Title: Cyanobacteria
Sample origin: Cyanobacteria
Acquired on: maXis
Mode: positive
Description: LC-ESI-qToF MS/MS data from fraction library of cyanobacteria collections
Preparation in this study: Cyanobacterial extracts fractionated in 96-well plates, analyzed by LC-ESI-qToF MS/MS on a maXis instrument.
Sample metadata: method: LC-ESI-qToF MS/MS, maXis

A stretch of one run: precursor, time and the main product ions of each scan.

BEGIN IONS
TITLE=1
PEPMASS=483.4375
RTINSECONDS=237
145.108 13
175.146 15
176.114 13
177.094 14
196.099 14
207.025 15
273.141 15
361.132 14
365.175 13
375.139 13
463.187 16
465.270 23
480.240 14
481.258 100
END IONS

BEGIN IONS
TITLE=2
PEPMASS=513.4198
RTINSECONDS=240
190.105 31
245.114 35
283.132 72
295.131 32
297.141 100
313.141 60
367.187 52
397.195 31
453.253 33
463.248 33
470.252 38
478.259 32
481.253 52
496.284 85
END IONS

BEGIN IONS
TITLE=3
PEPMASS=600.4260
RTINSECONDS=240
135.114 22
163.115 13
187.151 13
231.027 17
250.998 18
275.235 23
297.219 13
485.240 26
503.246 100
504.250 30
505.239 23
525.223 39
583.236 17
585.233 15
END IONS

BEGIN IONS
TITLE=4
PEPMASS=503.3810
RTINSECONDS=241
178.061 46
192.077 31
229.013 100
231.032 48
257.045 34
257.228 37
271.061 28
275.236 52
276.238 43
459.245 25
463.242 84
485.233 53
486.234 45
500.296 53
END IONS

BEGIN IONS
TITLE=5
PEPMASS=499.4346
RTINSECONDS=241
229.016 45
231.031 48
257.224 50
275.237 37
281.112 48
297.108 38
297.144 100
423.251 29
424.262 31
463.248 32
481.289 49
485.233 59
496.278 33
497.250 64
END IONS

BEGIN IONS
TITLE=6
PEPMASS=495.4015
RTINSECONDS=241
143.104 30
151.077 32
281.114 87
282.112 29
283.129 28
297.144 100
344.199 23
365.174 39
395.217 27
437.261 26
472.252 22
477.281 30
480.280 23
481.253 30
END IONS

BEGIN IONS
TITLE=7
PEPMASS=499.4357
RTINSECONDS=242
281.113 35
283.125 68
296.137 60
297.145 82
298.148 38
365.164 29
379.216 33
423.255 29
424.256 34
425.257 28
467.274 45
481.290 100
482.291 39
497.253 73
END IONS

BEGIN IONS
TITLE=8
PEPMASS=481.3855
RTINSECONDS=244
163.036 7
207.033 5
213.005 5
319.180 5
365.172 6
391.271 5
437.264 100
438.268 57
439.271 6
449.231 6
463.244 7
464.257 10
479.240 10
479.279 18
END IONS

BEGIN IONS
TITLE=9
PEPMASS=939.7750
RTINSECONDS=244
263.139 6
281.114 5
289.168 5
419.271 5
429.287 5
437.263 37
438.272 10
463.245 8
464.256 5
481.255 100
482.261 26
483.263 11
483.305 9
503.237 4
END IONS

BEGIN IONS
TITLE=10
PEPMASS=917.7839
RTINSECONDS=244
123.045 23
143.089 23
159.116 25
189.158 22
377.247 29
379.268 39
397.270 29
398.294 26
423.255 24
441.261 100
442.281 23
457.251 26
459.273 95
460.276 49
END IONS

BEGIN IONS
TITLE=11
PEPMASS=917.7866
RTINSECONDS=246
109.101 47
154.804 36
257.217 38
361.245 35
379.259 46
405.237 36
423.258 54
441.266 51
459.269 84
460.283 79
463.242 62
479.278 52
481.261 100
859.171 40
END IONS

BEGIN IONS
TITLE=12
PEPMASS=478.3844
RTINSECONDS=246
146.042 9
167.039 11
220.076 8
274.247 8
315.193 11
337.220 10
365.178 8
437.263 100
438.267 29
441.260 23
443.265 10
447.209 8
447.761 8
459.278 10
END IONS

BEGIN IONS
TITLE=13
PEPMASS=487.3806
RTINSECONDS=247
87.028 21
135.116 21
137.023 31
138.022 20
149.133 22
196.021 20
201.158 20
210.997 20
213.019 100
281.080 32
397.233 24
441.255 21
469.290 25
484.281 45
END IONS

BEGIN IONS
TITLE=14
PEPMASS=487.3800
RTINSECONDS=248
119.084 22
125.062 20
146.032 20
161.140 23
168.033 24
205.088 24
205.197 19
213.021 100
216.028 19
326.721 22
371.172 22
438.693 22
484.266 29
485.252 29
END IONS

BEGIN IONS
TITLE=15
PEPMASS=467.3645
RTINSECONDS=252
109.099 47
137.059 66
139.112 41
193.008 78
235.098 43
297.215 44
313.997 42
395.253 91
396.262 54
424.256 45
449.237 46
450.266 43
464.256 55
465.254 100
END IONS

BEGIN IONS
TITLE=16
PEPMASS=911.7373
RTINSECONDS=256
193.009 12
239.001 6
273.224 6
373.076 7
406.230 7
423.248 7
461.226 6
463.271 7
465.268 9
467.241 100
468.239 33
468.271 14
628.411 7
870.618 6
END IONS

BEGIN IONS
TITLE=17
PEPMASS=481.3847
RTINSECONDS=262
175.070 65
219.133 30
261.147 37
261.190 27
263.163 89
264.161 32
441.267 39
443.324 30
461.226 30
464.256 28
465.256 100
466.266 32
478.266 48
479.244 95
END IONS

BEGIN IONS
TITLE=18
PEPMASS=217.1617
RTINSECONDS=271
95.082 75
111.118 71
125.133 83
158.055 95
160.067 75
168.093 90
170.982 100
171.086 83
178.949 78
181.100 75
185.101 88
196.961 92
209.080 92
215.081 71
END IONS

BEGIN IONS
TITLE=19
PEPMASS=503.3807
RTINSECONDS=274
165.125 21
166.028 24
177.131 22
213.014 22
229.015 100
231.033 55
241.016 22
257.228 26
271.062 31
276.240 28
424.266 25
485.236 43
486.239 25
501.239 23
END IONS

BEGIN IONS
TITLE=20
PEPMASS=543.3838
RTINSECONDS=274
238.949 54
282.026 56
284.866 52
296.228 62
312.163 62
360.853 53
396.198 54
409.152 52
421.017 56
447.271 64
463.251 100
489.502 78
523.284 69
541.279 63
END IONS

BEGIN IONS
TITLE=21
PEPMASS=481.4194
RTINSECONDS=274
172.053 30
205.117 24
211.163 29
214.009 24
217.114 28
259.101 34
274.221 24
339.164 25
340.682 26
349.201 24
376.250 24
377.196 26
463.237 40
479.240 100
END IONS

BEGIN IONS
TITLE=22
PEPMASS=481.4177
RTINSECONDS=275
159.116 39
199.115 53
242.085 40
263.157 55
317.233 43
319.215 47
342.886 42
349.176 53
365.177 45
377.169 45
423.503 39
448.930 40
463.242 49
479.239 100
END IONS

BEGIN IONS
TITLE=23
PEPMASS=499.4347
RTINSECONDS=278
158.964 24
195.096 41
209.115 27
229.015 20
297.114 18
297.144 40
381.202 52
409.240 16
454.232 19
465.251 16
479.264 26
481.293 75
482.299 27
497.281 100
END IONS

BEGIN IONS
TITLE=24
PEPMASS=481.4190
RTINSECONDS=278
159.112 31
161.099 38
164.083 34
169.111 39
264.163 35
287.124 33
305.707 32
319.223 100
320.222 36
333.144 35
363.845 33
407.318 32
466.257 49
479.245 41
END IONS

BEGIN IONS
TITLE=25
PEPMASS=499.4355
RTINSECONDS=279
147.076 14
195.100 28
277.178 15
297.147 23
298.154 24
319.224 20
320.226 15
381.201 48
382.215 20
383.206 18
465.255 25
481.295 37
482.295 24
497.285 100
END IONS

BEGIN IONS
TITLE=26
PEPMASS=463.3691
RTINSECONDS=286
168.036 74
202.175 77
204.995 80
218.095 74
230.092 67
271.231 77
362.006 70
386.023 100
421.225 74
425.282 71
427.285 83
431.046 79
460.748 77
461.225 71
END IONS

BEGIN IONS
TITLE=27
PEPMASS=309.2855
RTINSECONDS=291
121.061 58
168.140 10
173.062 11
180.972 13
194.125 39
195.132 16
209.111 19
223.131 14
235.129 100
239.143 13
251.189 10
263.162 10
291.197 41
307.151 18
END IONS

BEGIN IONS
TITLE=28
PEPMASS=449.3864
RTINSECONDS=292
159.115 42
167.107 47
173.020 67
239.180 46
253.187 66
257.103 46
269.132 43
279.196 43
309.214 47
339.809 57
387.264 44
411.268 52
425.045 45
447.252 100
END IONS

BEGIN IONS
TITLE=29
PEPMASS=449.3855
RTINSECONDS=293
107.083 20
135.116 21
157.103 22
173.020 100
189.168 23
228.116 22
241.120 22
307.148 21
309.112 20
337.221 25
393.171 26
428.851 21
446.236 30
447.272 67
END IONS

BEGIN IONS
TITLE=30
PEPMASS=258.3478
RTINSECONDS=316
128.061 77
131.053 93
137.084 95
143.991 68
166.069 80
180.985 100
194.942 87
195.097 100
208.066 77
224.071 90
231.116 70
239.125 82
240.079 68
242.122 97
END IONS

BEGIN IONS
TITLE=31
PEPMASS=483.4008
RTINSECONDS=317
161.020 25
175.073 42
177.086 26
197.054 31
217.120 33
229.120 36
255.133 23
255.189 25
405.200 24
423.249 25
446.260 35
466.268 24
480.276 36
481.259 100
END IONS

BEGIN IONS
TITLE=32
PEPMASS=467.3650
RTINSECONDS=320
215.104 29
245.150 39
269.147 42
297.188 29
310.148 30
395.253 88
407.262 38
415.231 30
419.173 28
437.260 29
449.269 37
464.254 46
465.263 89
465.296 100
END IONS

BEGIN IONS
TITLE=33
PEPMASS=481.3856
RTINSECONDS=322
197.054 100
213.049 46
214.057 25
281.111 28
282.120 32
296.130 40
297.148 69
423.206 28
431.220 45
449.221 30
462.247 26
463.245 59
479.240 41
479.274 63
END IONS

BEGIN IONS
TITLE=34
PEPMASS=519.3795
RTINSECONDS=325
159.112 20
173.136 21
188.160 19
202.164 18
217.013 40
245.013 56
259.027 21
273.051 22
275.231 21
313.077 21
459.220 18
501.228 100
502.235 26
503.233 27
END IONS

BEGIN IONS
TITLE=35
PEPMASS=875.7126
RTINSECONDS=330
173.015 10
405.141 10
439.269 9
447.255 21
448.525 8
449.230 100
449.277 9
450.230 33
450.277 9
452.289 11
639.197 11
657.323 9
736.137 9
873.466 10
END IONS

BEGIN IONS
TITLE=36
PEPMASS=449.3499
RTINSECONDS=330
151.081 15
161.129 19
178.100 17
202.963 14
241.119 14
269.160 19
274.224 18
297.218 16
315.200 16
356.308 15
374.900 15
393.151 17
421.224 16
447.249 100
END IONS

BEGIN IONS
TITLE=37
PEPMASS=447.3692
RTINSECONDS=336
107.093 39
165.091 43
173.018 100
195.134 33
207.097 34
213.169 40
297.222 51
298.249 33
363.207 35
386.266 34
389.249 34
421.225 37
426.267 37
445.093 45
END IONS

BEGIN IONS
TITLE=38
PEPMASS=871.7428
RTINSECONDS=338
173.018 8
447.250 100
448.253 31
449.257 6
END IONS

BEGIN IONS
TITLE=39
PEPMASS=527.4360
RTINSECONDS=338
129.074 6
173.021 18
174.016 5
191.003 5
199.109 6
200.854 5
297.219 5
310.930 6
348.829 5
409.747 5
447.249 100
448.254 23
449.256 9
525.264 5
END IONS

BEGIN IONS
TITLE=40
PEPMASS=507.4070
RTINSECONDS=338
151.074 12
165.022 12
167.032 32
173.019 60
187.145 21
255.275 13
275.233 15
348.190 11
432.257 14
447.249 100
448.255 40
449.251 15
465.263 13
470.294 18
END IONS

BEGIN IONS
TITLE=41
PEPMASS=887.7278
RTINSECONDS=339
173.016 15
327.935 8
349.170 9
447.247 13
448.247 14
459.217 11
463.228 100
464.228 35
465.219 11
465.259 37
465.284 13
465.363 10
466.283 22
567.276 8
END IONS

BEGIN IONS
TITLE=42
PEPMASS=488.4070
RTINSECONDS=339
173.020 12
447.250 100
448.253 34
449.257 5
END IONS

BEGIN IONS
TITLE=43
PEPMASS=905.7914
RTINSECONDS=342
75.965 12
173.016 15
175.104 14
283.130 16
297.144 22
392.173 10
447.247 25
463.286 15
479.237 25
479.269 40
480.273 13
481.291 100
482.291 45
483.272 13
END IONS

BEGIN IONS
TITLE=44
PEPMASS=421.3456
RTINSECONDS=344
135.044 13
151.037 14
153.054 100
177.090 15
191.068 16
193.085 20
205.086 18
217.163 14
257.154 18
273.220 45
299.163 13
305.154 13
337.187 14
407.254 32
END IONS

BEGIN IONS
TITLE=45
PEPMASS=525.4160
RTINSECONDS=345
163.072 7
173.020 17
269.154 7
379.186 11
380.186 7
413.081 7
429.238 6
430.864 6
447.248 100
448.256 34
466.260 11
479.226 6
483.308 10
523.259 9
END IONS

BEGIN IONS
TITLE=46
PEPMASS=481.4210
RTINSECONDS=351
245.151 22
283.130 18
296.138 27
297.145 27
327.232 21
365.207 42
448.251 38
449.268 45
462.283 26
463.281 100
464.288 59
465.285 37
479.242 22
479.277 27
END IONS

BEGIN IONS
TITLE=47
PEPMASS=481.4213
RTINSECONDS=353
245.152 22
283.124 32
297.144 76
327.229 38
328.169 22
351.195 35
364.197 76
365.208 47
425.269 24
435.247 26
449.264 44
450.272 22
463.280 100
464.285 52
END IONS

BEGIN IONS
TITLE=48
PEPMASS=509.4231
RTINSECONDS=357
165.088 27
258.124 28
281.114 36
345.200 42
395.193 27
425.158 27
431.686 28
445.748 30
463.289 28
465.293 85
466.300 87
507.269 39
507.302 100
507.808 42
END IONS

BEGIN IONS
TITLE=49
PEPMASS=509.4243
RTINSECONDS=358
173.025 4
219.103 3
242.053 3
295.123 4
311.119 4
398.185 3
465.298 100
466.298 57
467.303 15
468.313 3
471.223 3
507.271 9
507.824 4
END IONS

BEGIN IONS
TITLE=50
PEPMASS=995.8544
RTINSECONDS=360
465.298 33
466.301 7
467.307 3
509.287 100
510.289 28
511.290 8
END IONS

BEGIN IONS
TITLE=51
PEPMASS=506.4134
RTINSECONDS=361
235.058 3
465.298 100
466.299 21
END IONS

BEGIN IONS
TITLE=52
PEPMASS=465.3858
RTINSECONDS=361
147.080 19
151.045 32
153.058 19
263.184 28
281.113 47
299.205 18
377.247 37
409.268 41
433.235 57
447.252 40
448.249 24
449.262 28
463.282 100
463.782 56
END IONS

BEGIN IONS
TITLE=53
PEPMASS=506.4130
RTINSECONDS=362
445.227 3
449.256 4
462.281 5
465.296 100
466.301 13
END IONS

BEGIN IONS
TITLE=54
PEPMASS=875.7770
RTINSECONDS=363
187.123 5
419.186 6
427.280 6
428.278 6
429.282 5
447.254 13
448.251 4
449.267 100
450.269 24
467.274 31
468.278 22
490.311 4
646.091 5
872.534 5
END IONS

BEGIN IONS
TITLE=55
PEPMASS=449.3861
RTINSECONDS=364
173.022 25
174.028 11
188.151 5
205.055 8
210.065 5
215.099 6
240.956 5
241.190 5
365.106 6
412.131 6
419.263 6
430.285 5
446.292 5
447.250 100
END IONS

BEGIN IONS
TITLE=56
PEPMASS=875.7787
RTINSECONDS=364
427.280 6
447.250 7
448.256 5
449.266 100
450.268 35
451.271 11
467.274 41
468.279 16
490.292 4
END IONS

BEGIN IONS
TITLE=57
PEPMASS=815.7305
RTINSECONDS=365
229.154 65
255.170 68
269.945 90
336.161 87
357.146 89
377.184 65
397.205 68
423.286 67
427.283 83
429.094 70
481.275 100
482.307 79
534.692 73
691.031 67
END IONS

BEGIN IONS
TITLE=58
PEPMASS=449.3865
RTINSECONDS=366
173.019 14
221.132 7
240.132 6
255.217 6
274.224 7
289.158 7
300.180 8
301.180 7
344.782 7
396.254 7
417.737 7
447.250 100
447.293 14
447.792 7
END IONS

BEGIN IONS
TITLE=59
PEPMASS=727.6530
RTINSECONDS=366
199.070 89
232.980 62
287.064 67
304.883 73
419.182 58
438.952 61
518.293 100
557.259 61
618.787 68
654.489 74
686.154 73
689.322 59
711.135 71
725.400 62
END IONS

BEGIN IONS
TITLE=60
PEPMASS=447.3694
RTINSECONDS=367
149.138 67
169.085 68
174.021 59
205.051 65
214.923 58
311.945 62
335.192 64
353.175 65
382.143 81
385.190 67
428.286 100
429.267 89
430.282 74
445.230 67
END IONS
